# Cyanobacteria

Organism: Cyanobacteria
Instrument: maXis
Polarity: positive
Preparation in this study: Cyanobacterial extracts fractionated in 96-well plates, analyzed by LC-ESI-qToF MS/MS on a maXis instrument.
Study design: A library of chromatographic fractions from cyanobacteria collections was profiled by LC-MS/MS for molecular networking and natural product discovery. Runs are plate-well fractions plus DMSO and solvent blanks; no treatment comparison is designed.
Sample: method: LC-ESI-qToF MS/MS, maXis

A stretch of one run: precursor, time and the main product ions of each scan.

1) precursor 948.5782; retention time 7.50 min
58.992 (4), 96.086 (4), 132.985 (3), 166.132 (4), 210.149 (100), 211.154 (10), 212.120 (4), 221.117 (4), 228.161 (12), 258.145 (7), 310.211 (5), 337.242 (5), 390.256 (3), 479.328 (6), 698.478 (4), 717.337 (4), 739.472 (16), 740.479 (10), 741.480 (4), 850.347 (3), 852.970 (4), 912.994 (4)

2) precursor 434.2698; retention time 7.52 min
142.012 (46), 144.100 (36), 180.058 (39), 226.965 (31), 227.952 (34), 260.949 (44), 288.935 (32), 305.908 (33), 317.871 (34), 327.836 (31), 352.292 (31), 357.360 (36), 361.234 (35), 374.031 (39), 374.265 (100), 375.265 (31), 391.212 (31), 404.093 (31), 431.174 (30), 431.788 (38), 432.122 (30), 432.209 (34)

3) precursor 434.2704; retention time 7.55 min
142.088 (23), 144.104 (34), 235.096 (26), 301.812 (30), 303.092 (25), 311.296 (18), 312.303 (19), 331.229 (18), 344.097 (23), 346.260 (24), 352.288 (21), 354.293 (24), 374.267 (100), 375.265 (62), 381.205 (25), 397.314 (22), 403.314 (31), 411.210 (19), 415.284 (21), 431.316 (23), 431.796 (23), 432.400 (18)

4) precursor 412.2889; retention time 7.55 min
107.096 (8), 144.101 (36), 155.083 (8), 191.180 (10), 192.179 (8), 206.172 (8), 209.190 (8), 216.918 (6), 247.074 (9), 287.176 (10), 322.108 (7), 325.212 (6), 341.242 (9), 352.284 (100), 353.288 (17), 354.291 (12), 369.148 (8), 370.295 (13), 382.341 (9), 387.749 (7), 410.206 (9)

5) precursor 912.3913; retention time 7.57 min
172.028 (62), 179.139 (74), 357.130 (62), 377.168 (50), 378.173 (57), 409.191 (74), 410.201 (70), 424.126 (60), 508.195 (57), 509.214 (65), 593.229 (55), 600.309 (48), 631.320 (56), 637.294 (52), 643.281 (49), 742.267 (68), 780.292 (55), 781.311 (100), 782.316 (61), 866.433 (87), 881.411 (54), 894.416 (92)

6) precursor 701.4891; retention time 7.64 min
138.105 (51), 158.960 (48), 226.953 (75), 287.273 (45), 299.193 (52), 337.097 (51), 356.905 (53), 403.250 (56), 414.943 (48), 415.888 (47), 430.909 (100), 498.901 (70), 499.947 (65), 504.232 (47), 559.979 (47), 590.620 (66), 624.294 (45), 669.471 (45), 681.309 (49), 691.810 (48), 698.290 (48), 698.466 (48)

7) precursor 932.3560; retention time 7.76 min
226.950 (63), 234.998 (75), 299.159 (67), 312.005 (67), 315.064 (67), 323.928 (70), 398.878 (100), 463.114 (67), 463.200 (69), 508.890 (66), 574.200 (84), 719.237 (75), 737.271 (66), 839.869 (64), 841.941 (67), 844.327 (79), 852.367 (91), 860.348 (87), 907.370 (66), 914.367 (76), 915.377 (97), 917.393 (72)

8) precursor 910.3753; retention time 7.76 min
226.952 (16), 234.934 (9), 243.116 (9), 301.224 (9), 352.124 (9), 376.166 (19), 388.153 (10), 395.146 (10), 474.171 (10), 515.899 (10), 520.210 (11), 521.148 (9), 562.255 (9), 692.370 (11), 754.461 (10), 832.417 (9), 846.398 (13), 874.388 (10), 892.401 (100), 893.402 (81), 894.395 (23), 895.409 (9)

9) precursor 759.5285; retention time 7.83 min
136.122 (76), 163.109 (58), 221.023 (63), 226.950 (100), 269.959 (56), 288.935 (58), 379.912 (58), 409.178 (59), 424.907 (59), 431.287 (55), 489.892 (59), 495.409 (69), 576.979 (73), 582.883 (56), 602.738 (58), 621.844 (56), 685.772 (65), 708.327 (58), 722.320 (72), 748.340 (56), 750.394 (63), 756.550 (62)

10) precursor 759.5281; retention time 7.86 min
149.053 (53), 226.948 (100), 323.255 (55), 352.068 (55), 353.271 (74), 380.742 (69), 399.987 (55), 427.273 (57), 433.244 (56), 461.043 (58), 470.069 (57), 557.922 (56), 573.418 (52), 583.200 (58), 696.450 (61), 714.495 (53), 719.008 (66), 727.356 (56), 756.118 (53), 756.451 (52), 756.884 (77), 757.383 (52)

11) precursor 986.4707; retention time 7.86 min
116.073 (12), 223.170 (18), 313.159 (12), 342.132 (11), 351.220 (10), 359.164 (11), 371.141 (13), 383.150 (11), 396.152 (11), 542.296 (14), 663.351 (17), 707.324 (11), 721.373 (13), 855.495 (10), 918.444 (13), 920.467 (11), 925.679 (10), 968.507 (42), 969.503 (53), 970.503 (15), 984.492 (14), 984.614 (100)

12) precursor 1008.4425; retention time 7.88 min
139.056 (51), 158.960 (75), 226.954 (82), 231.073 (57), 269.972 (57), 333.979 (52), 430.927 (53), 461.283 (56), 536.113 (56), 589.329 (58), 663.254 (60), 680.928 (50), 766.333 (90), 908.257 (55), 957.751 (56), 967.866 (51), 968.144 (53), 972.531 (61), 984.723 (52), 990.483 (100), 1005.611 (65), 1006.627 (50)

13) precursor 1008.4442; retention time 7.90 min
167.000 (51), 362.931 (60), 381.041 (51), 417.114 (81), 450.288 (55), 522.620 (55), 546.223 (50), 561.119 (59), 617.865 (54), 646.929 (60), 673.291 (59), 691.284 (89), 762.375 (60), 765.326 (100), 765.373 (50), 768.282 (51), 799.128 (54), 904.345 (66), 918.783 (70), 950.571 (78), 961.518 (54), 1005.594 (61)

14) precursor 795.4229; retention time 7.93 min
107.967 (16), 192.154 (23), 226.951 (32), 327.923 (18), 335.250 (18), 350.978 (22), 397.313 (24), 527.056 (17), 585.307 (24), 661.339 (19), 723.503 (100), 724.504 (49), 725.507 (16), 759.484 (42), 760.478 (19), 760.533 (23), 761.473 (32), 762.477 (31), 762.562 (22), 770.468 (20), 793.567 (21), 793.921 (17)

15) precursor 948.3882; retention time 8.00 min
123.114 (87), 129.989 (72), 211.128 (84), 314.143 (62), 337.034 (71), 386.852 (64), 476.181 (59), 486.973 (66), 537.118 (61), 612.767 (74), 649.905 (62), 659.253 (62), 716.790 (62), 734.302 (69), 748.276 (61), 786.337 (72), 814.861 (87), 854.384 (66), 884.663 (84), 900.759 (82), 930.406 (100), 944.422 (64)

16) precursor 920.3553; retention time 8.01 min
142.043 (70), 159.973 (80), 226.953 (81), 255.048 (70), 256.956 (76), 288.925 (80), 305.154 (83), 306.943 (89), 314.206 (72), 416.883 (87), 600.700 (80), 651.870 (78), 655.380 (76), 669.764 (100), 677.981 (81), 775.304 (83), 820.723 (91), 849.778 (78), 855.816 (76), 868.414 (74), 900.831 (81), 905.382 (74)

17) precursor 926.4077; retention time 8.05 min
281.129 (25), 359.160 (57), 377.172 (49), 409.197 (45), 503.192 (28), 521.204 (26), 553.232 (63), 663.338 (27), 675.308 (25), 689.321 (57), 707.333 (52), 756.272 (33), 757.279 (26), 794.327 (57), 826.356 (30), 876.403 (71), 877.409 (45), 878.411 (28), 880.450 (27), 908.431 (100), 909.430 (45), 910.427 (33)

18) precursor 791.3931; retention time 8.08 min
111.080 (59), 189.091 (62), 226.951 (100), 244.139 (40), 270.974 (40), 271.101 (40), 299.166 (56), 314.975 (46), 400.206 (41), 434.193 (48), 463.054 (56), 477.194 (44), 483.255 (44), 539.233 (56), 611.309 (41), 616.294 (39), 681.849 (47), 686.768 (46), 759.718 (39), 767.483 (51), 768.139 (54), 776.418 (39)

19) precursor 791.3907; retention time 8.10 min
200.029 (57), 226.953 (100), 234.123 (45), 290.073 (56), 347.286 (43), 347.913 (51), 385.127 (45), 392.236 (51), 430.907 (43), 447.349 (49), 453.236 (44), 474.840 (64), 551.324 (67), 591.767 (49), 646.813 (51), 651.839 (64), 652.291 (55), 725.752 (45), 737.757 (53), 788.447 (49), 789.460 (57), 789.584 (44)

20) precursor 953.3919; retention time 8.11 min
124.010 (7), 202.995 (9), 275.943 (9), 288.922 (8), 403.062 (8), 405.875 (8), 445.827 (8), 459.191 (8), 515.276 (8), 674.324 (8), 713.123 (8), 823.370 (7), 844.853 (7), 847.059 (9), 847.373 (7), 864.799 (9), 888.452 (10), 947.947 (7), 948.499 (8), 949.424 (100), 950.427 (46), 951.427 (56)

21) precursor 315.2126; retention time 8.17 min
111.041 (53), 135.047 (63), 145.071 (43), 235.092 (52), 235.150 (47), 260.172 (67), 269.876 (67), 295.233 (36), 296.185 (43), 313.204 (100), 313.237 (55), 313.365 (51)

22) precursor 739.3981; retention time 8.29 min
137.097 (17), 243.946 (18), 260.952 (17), 276.928 (15), 285.068 (14), 343.115 (17), 464.983 (16), 495.808 (16), 503.088 (13), 530.277 (15), 550.445 (13), 637.302 (18), 667.478 (15), 697.321 (14), 703.450 (100), 704.451 (63), 704.708 (14), 705.453 (38), 706.444 (15), 720.395 (14), 735.528 (15), 737.484 (14)

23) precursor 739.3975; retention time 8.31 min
157.101 (21), 158.967 (18), 163.000 (16), 213.063 (15), 226.951 (19), 296.904 (17), 364.930 (15), 385.197 (18), 406.946 (18), 430.920 (14), 465.901 (16), 487.868 (15), 503.302 (15), 553.243 (17), 575.654 (15), 600.848 (15), 622.349 (15), 703.451 (100), 704.449 (40), 705.451 (37), 706.464 (15), 737.484 (23)

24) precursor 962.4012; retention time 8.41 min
226.954 (63), 245.905 (69), 259.075 (52), 280.203 (53), 534.023 (62), 541.161 (72), 586.978 (52), 674.308 (52), 736.314 (53), 774.040 (78), 828.367 (51), 832.835 (51), 861.403 (100), 862.339 (72), 863.371 (64), 884.449 (84), 900.799 (57), 909.337 (52), 921.735 (51), 936.304 (57), 946.432 (65), 959.965 (96)

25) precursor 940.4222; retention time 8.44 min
353.134 (43), 359.163 (61), 409.195 (62), 453.143 (43), 503.197 (50), 508.210 (56), 661.346 (43), 663.344 (52), 675.304 (73), 689.319 (80), 707.340 (51), 708.327 (58), 770.281 (45), 808.344 (56), 810.343 (47), 841.377 (45), 890.419 (75), 892.425 (54), 922.448 (100), 923.448 (79), 924.455 (54), 938.478 (46)

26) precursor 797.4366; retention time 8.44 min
145.054 (18), 209.041 (21), 226.954 (21), 252.933 (20), 271.078 (17), 315.223 (19), 350.244 (18), 453.168 (17), 527.188 (20), 570.082 (20), 593.860 (18), 743.411 (21), 758.363 (19), 761.488 (78), 761.875 (19), 762.375 (19), 762.494 (100), 763.490 (47), 764.494 (27), 794.302 (17), 794.355 (23), 795.544 (17)

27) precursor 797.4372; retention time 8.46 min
191.176 (8), 202.123 (10), 218.157 (9), 226.952 (23), 242.925 (10), 243.074 (8), 275.903 (10), 337.108 (8), 355.200 (9), 470.191 (8), 631.214 (8), 653.940 (8), 696.855 (8), 725.510 (17), 761.491 (100), 762.500 (50), 763.485 (57), 764.486 (14), 777.495 (9), 779.405 (9), 780.413 (8), 795.419 (8)

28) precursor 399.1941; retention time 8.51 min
129.989 (70), 143.088 (74), 159.123 (80), 199.076 (96), 218.098 (90), 282.945 (98), 285.216 (74), 294.970 (82), 295.908 (90), 297.248 (70), 298.171 (100), 311.295 (72), 319.199 (72), 357.138 (88), 361.877 (100), 377.712 (76), 381.351 (66), 395.055 (88), 397.184 (66), 397.245 (94), 397.329 (70)

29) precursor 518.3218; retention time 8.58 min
107.967 (52), 166.089 (77), 171.089 (52), 181.013 (78), 184.892 (55), 211.148 (50), 226.952 (49), 227.956 (50), 332.226 (45), 338.311 (70), 369.079 (51), 369.309 (59), 383.842 (55), 385.393 (44), 398.254 (48), 400.254 (50), 437.242 (51), 498.315 (55), 507.344 (74), 515.308 (62), 515.389 (100), 516.395 (90)

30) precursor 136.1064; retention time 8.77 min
90.019 (14), 106.065 (13), 107.078 (12), 120.081 (25), 121.089 (100), 122.089 (22), 134.080 (13), 134.100 (15)

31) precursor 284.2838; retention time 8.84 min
102.090 (60), 129.092 (100), 137.134 (63), 144.100 (72), 147.113 (63), 167.137 (62), 172.123 (70), 217.082 (62), 228.232 (65), 268.305 (63), 282.139 (65)

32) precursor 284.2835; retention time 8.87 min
91.054 (80), 93.073 (85), 98.963 (74), 121.098 (57), 125.130 (60), 144.104 (72), 145.100 (68), 167.149 (68), 177.167 (89), 181.160 (78), 187.196 (91), 191.179 (89), 196.175 (69), 214.965 (57), 239.026 (58), 247.174 (100), 247.233 (71), 273.150 (80), 275.219 (86), 281.087 (68), 281.174 (62), 282.279 (66)

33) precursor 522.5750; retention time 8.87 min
120.986 (90), 157.054 (83), 234.952 (81), 265.174 (83), 268.304 (83), 270.311 (71), 294.933 (75), 301.099 (77), 327.080 (73), 335.068 (69), 386.182 (90), 436.289 (67), 441.016 (92), 441.334 (77), 485.283 (96), 519.304 (100)

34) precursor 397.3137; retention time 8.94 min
129.971 (75), 159.111 (66), 170.997 (87), 175.071 (87), 192.936 (71), 221.112 (68), 224.934 (70), 227.214 (75), 231.836 (68), 235.135 (73), 260.978 (71), 284.810 (66), 302.988 (100), 307.868 (70), 312.121 (64), 313.170 (75), 331.243 (77), 349.199 (89), 377.356 (100), 394.222 (84), 395.198 (71)

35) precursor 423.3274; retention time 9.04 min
120.984 (34), 183.002 (43), 217.191 (33), 224.146 (32), 269.701 (34), 288.920 (100), 289.934 (28), 300.968 (44), 305.174 (33), 310.835 (57), 336.829 (33), 342.205 (32), 367.217 (32), 382.912 (30), 383.247 (33), 385.166 (32), 385.248 (37), 393.108 (29), 421.186 (35), 421.244 (41), 421.302 (37), 421.339 (29)

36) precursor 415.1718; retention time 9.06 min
105.069 (33), 108.895 (31), 116.062 (31), 144.995 (38), 172.117 (100), 201.137 (42), 208.933 (31), 209.154 (31), 280.894 (34), 297.286 (36), 300.150 (40), 301.134 (35), 335.246 (34), 336.841 (31), 351.165 (39), 352.381 (45), 371.150 (38), 375.291 (34), 386.268 (38), 395.978 (31), 412.744 (42), 413.297 (64)

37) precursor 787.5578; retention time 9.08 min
136.080 (35), 226.951 (65), 227.952 (34), 261.132 (40), 270.980 (40), 294.947 (33), 309.115 (34), 381.294 (59), 430.918 (100), 439.939 (45), 471.019 (41), 515.906 (44), 534.355 (37), 583.864 (34), 647.889 (37), 651.875 (37), 692.816 (39), 719.312 (34), 784.491 (51), 785.383 (43), 785.812 (37), 786.041 (35)

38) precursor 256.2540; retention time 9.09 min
80.037 (81), 195.988 (85), 203.095 (79), 214.085 (100), 238.144 (89), 254.248 (81)

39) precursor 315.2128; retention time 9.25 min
124.947 (38), 139.063 (40), 184.889 (45), 192.005 (40), 209.151 (33), 249.910 (32), 256.264 (29), 257.265 (35), 289.696 (37), 294.062 (32), 294.721 (52), 295.264 (37), 297.237 (33), 310.758 (65), 313.164 (38), 313.214 (100), 313.333 (38)

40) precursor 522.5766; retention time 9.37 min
121.100 (47), 168.005 (40), 207.179 (53), 249.175 (59), 250.887 (68), 268.291 (43), 270.314 (72), 271.328 (45), 305.912 (77), 320.872 (51), 388.854 (79), 392.336 (46), 401.410 (46), 437.105 (40), 455.268 (100), 455.300 (40), 516.361 (40), 518.861 (71), 519.331 (54), 520.586 (52), 520.814 (46), 521.007 (44)

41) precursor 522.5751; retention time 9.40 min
149.133 (49), 173.156 (58), 185.138 (67), 231.197 (51), 243.943 (48), 268.956 (59), 269.302 (49), 294.937 (48), 381.232 (53), 398.187 (54), 400.999 (51), 408.920 (57), 435.824 (63), 438.212 (57), 454.992 (66), 455.272 (82), 519.254 (48), 519.831 (47), 520.343 (57), 520.534 (51), 520.587 (100), 520.817 (65)

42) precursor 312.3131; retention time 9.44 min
106.946 (62), 174.936 (53), 179.035 (72), 212.103 (53), 247.118 (69), 284.306 (75), 295.299 (66), 310.166 (54), 310.207 (68), 310.310 (100)

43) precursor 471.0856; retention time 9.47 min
116.004 (6), 116.053 (22), 128.146 (6), 128.959 (5), 163.998 (6), 172.115 (100), 208.087 (7), 254.150 (5), 255.281 (5), 268.023 (9), 270.038 (5), 287.034 (9), 288.035 (5), 296.021 (5), 363.735 (6), 383.069 (5), 415.446 (6), 438.305 (5), 468.287 (7), 469.256 (7), 469.292 (21), 469.390 (16)

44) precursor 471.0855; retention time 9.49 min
107.971 (9), 116.032 (8), 116.053 (42), 117.057 (8), 118.047 (12), 128.143 (15), 158.968 (11), 172.115 (100), 173.120 (11), 265.961 (18), 268.023 (12), 269.039 (10), 286.036 (32), 287.033 (9), 288.033 (17), 294.015 (8), 337.136 (8), 403.307 (8), 428.293 (7), 431.011 (7), 469.291 (33), 469.398 (8)

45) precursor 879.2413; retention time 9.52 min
172.116 (10), 288.035 (2), 471.106 (100), 472.107 (19), 473.102 (78), 474.105 (11), 475.096 (7)

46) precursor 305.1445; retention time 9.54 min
91.059 (48), 109.114 (52), 149.022 (76), 235.906 (41), 238.041 (35), 238.951 (36), 261.223 (45), 264.013 (41), 266.857 (34), 287.126 (47), 287.997 (36), 289.258 (47), 303.103 (100), 303.139 (77), 303.195 (67)

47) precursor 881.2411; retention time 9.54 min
116.055 (3), 119.003 (3), 151.158 (4), 172.116 (24), 226.949 (6), 261.108 (4), 268.032 (5), 269.996 (5), 280.132 (4), 286.034 (7), 288.033 (5), 340.225 (4), 397.156 (5), 431.913 (3), 471.104 (100), 472.109 (31), 473.103 (56), 474.106 (21), 475.098 (12), 476.111 (6), 566.887 (3), 608.900 (3)

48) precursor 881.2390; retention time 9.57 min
116.053 (5), 122.103 (5), 128.144 (5), 158.964 (9), 172.118 (24), 173.119 (5), 198.964 (6), 226.957 (5), 271.135 (5), 289.031 (5), 336.928 (4), 396.894 (4), 430.907 (6), 469.295 (4), 471.103 (100), 472.108 (31), 473.103 (92), 474.103 (19), 475.099 (20), 517.276 (4), 523.614 (5), 643.818 (4)

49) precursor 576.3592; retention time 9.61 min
158.967 (51), 175.111 (55), 188.102 (46), 204.977 (54), 265.963 (48), 289.159 (45), 316.710 (50), 351.715 (55), 439.158 (47), 439.357 (47), 439.757 (47), 442.870 (82), 507.137 (60), 512.302 (51), 527.319 (47), 565.894 (63), 566.419 (53), 573.423 (89), 573.908 (71), 574.409 (80), 574.458 (100), 574.544 (58)

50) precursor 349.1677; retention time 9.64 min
141.156 (43), 160.137 (35), 163.077 (38), 218.861 (42), 285.866 (33), 291.211 (34), 302.917 (35), 308.278 (32), 347.170 (30), 347.228 (29), 347.254 (100), 347.290 (38)

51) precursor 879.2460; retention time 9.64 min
90.979 (8), 158.969 (7), 172.114 (13), 226.954 (28), 270.977 (12), 290.939 (7), 291.156 (7), 333.941 (9), 375.832 (7), 376.257 (7), 380.923 (8), 417.909 (10), 471.104 (100), 472.107 (24), 472.559 (9), 473.102 (33), 474.103 (12), 508.942 (7), 550.887 (7), 748.867 (11), 807.513 (7), 876.512 (7)

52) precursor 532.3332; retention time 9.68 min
100.040 (47), 188.103 (59), 210.118 (50), 226.959 (63), 232.134 (62), 243.156 (57), 309.877 (58), 395.229 (47), 400.890 (46), 406.255 (52), 453.781 (87), 463.271 (55), 465.235 (60), 471.126 (50), 521.870 (100), 524.262 (55), 529.303 (70), 529.399 (87), 530.306 (48), 530.389 (51), 530.528 (62), 530.721 (67)

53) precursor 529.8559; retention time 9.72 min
97.102 (76), 133.084 (57), 144.074 (76), 253.292 (60), 254.170 (75), 329.242 (100), 330.246 (63), 341.309 (75), 356.794 (63), 388.844 (71), 391.108 (62), 395.216 (63), 395.714 (60), 465.219 (88), 471.138 (84), 521.361 (60), 521.874 (60), 522.866 (59), 526.287 (59), 527.246 (85), 527.383 (75), 528.352 (69)

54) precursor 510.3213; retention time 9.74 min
210.112 (13), 219.993 (12), 226.954 (12), 256.230 (13), 314.737 (15), 318.807 (12), 373.214 (12), 373.716 (12), 441.297 (15), 445.308 (14), 449.809 (12), 469.321 (12), 472.111 (12), 476.279 (13), 494.544 (13), 499.885 (21), 500.363 (18), 507.328 (32), 507.796 (12), 508.311 (18), 508.421 (14), 508.579 (100)

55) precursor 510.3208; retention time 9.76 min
151.143 (11), 172.115 (11), 183.219 (11), 226.952 (14), 233.181 (12), 270.284 (11), 372.177 (11), 373.226 (19), 419.180 (12), 469.332 (14), 471.109 (22), 473.103 (12), 499.344 (18), 499.851 (29), 500.362 (12), 507.327 (30), 507.404 (12), 507.443 (16), 507.806 (36), 508.333 (23), 508.547 (81), 508.581 (100)

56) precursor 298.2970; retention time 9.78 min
109.099 (50), 131.070 (47), 137.891 (52), 140.153 (52), 143.108 (50), 147.003 (47), 157.040 (44), 158.963 (100), 160.135 (44), 162.904 (52), 228.955 (55), 232.979 (56), 233.957 (58), 235.118 (64), 239.231 (55), 244.944 (45), 252.874 (56), 253.878 (55), 254.262 (45), 274.149 (45), 285.184 (68), 296.188 (50)

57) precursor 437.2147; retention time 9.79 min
162.049 (47), 289.915 (32), 300.967 (37), 337.175 (37), 371.179 (47), 376.281 (34), 391.329 (46), 397.201 (43), 406.223 (34), 434.291 (100), 435.244 (30), 435.294 (40)

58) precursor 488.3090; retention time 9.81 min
153.983 (60), 172.046 (41), 188.111 (54), 216.923 (51), 249.154 (66), 253.172 (55), 253.286 (53), 320.259 (57), 330.308 (47), 351.201 (92), 392.397 (43), 477.344 (74), 477.852 (64), 481.264 (45), 485.264 (53), 485.295 (90), 485.375 (75), 485.798 (100), 485.861 (43), 486.237 (48), 486.357 (66), 486.506 (46)

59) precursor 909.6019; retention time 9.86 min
158.958 (35), 167.061 (40), 177.118 (46), 226.956 (81), 255.237 (50), 294.938 (41), 300.963 (51), 430.942 (65), 444.864 (58), 493.421 (36), 498.902 (36), 548.602 (38), 629.414 (43), 650.061 (45), 702.853 (100), 703.882 (40), 770.506 (42), 775.425 (47), 777.909 (41), 801.188 (42), 894.372 (38), 907.586 (37)

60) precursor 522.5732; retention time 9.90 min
226.952 (46), 268.119 (49), 270.311 (100), 322.870 (48), 368.206 (47), 381.323 (63), 388.891 (56), 402.880 (46), 403.479 (46), 420.970 (47), 441.302 (61), 448.299 (47), 452.302 (48), 455.138 (45), 456.142 (55), 483.450 (47), 488.332 (59), 518.327 (57), 519.315 (48), 519.358 (72), 520.451 (51), 520.853 (57)

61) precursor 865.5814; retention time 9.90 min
150.977 (59), 189.091 (61), 260.989 (61), 264.939 (61), 270.983 (60), 305.983 (65), 401.938 (63), 405.128 (63), 448.143 (60), 466.218 (83), 471.096 (100), 473.099 (60), 546.882 (60), 559.251 (65), 564.360 (59), 594.420 (59), 605.887 (61), 733.841 (65), 799.857 (83), 804.191 (69), 843.730 (60), 862.656 (60)

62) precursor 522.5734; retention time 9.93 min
129.050 (37), 223.065 (41), 252.868 (41), 268.309 (37), 270.319 (100), 271.321 (39), 298.166 (41), 320.732 (35), 338.865 (43), 355.198 (39), 371.244 (35), 381.288 (44), 388.845 (44), 436.284 (42), 455.260 (58), 456.138 (39), 467.822 (40), 477.792 (51), 488.817 (36), 519.334 (37), 519.833 (51), 520.345 (49)

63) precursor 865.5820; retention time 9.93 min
158.966 (22), 200.952 (19), 211.062 (31), 226.952 (100), 252.877 (19), 268.938 (21), 337.146 (23), 349.156 (22), 366.143 (19), 467.345 (23), 469.278 (22), 471.098 (38), 473.096 (21), 490.935 (30), 596.908 (19), 644.314 (19), 660.810 (20), 662.735 (19), 663.212 (19), 729.761 (22), 844.638 (25), 849.492 (24)
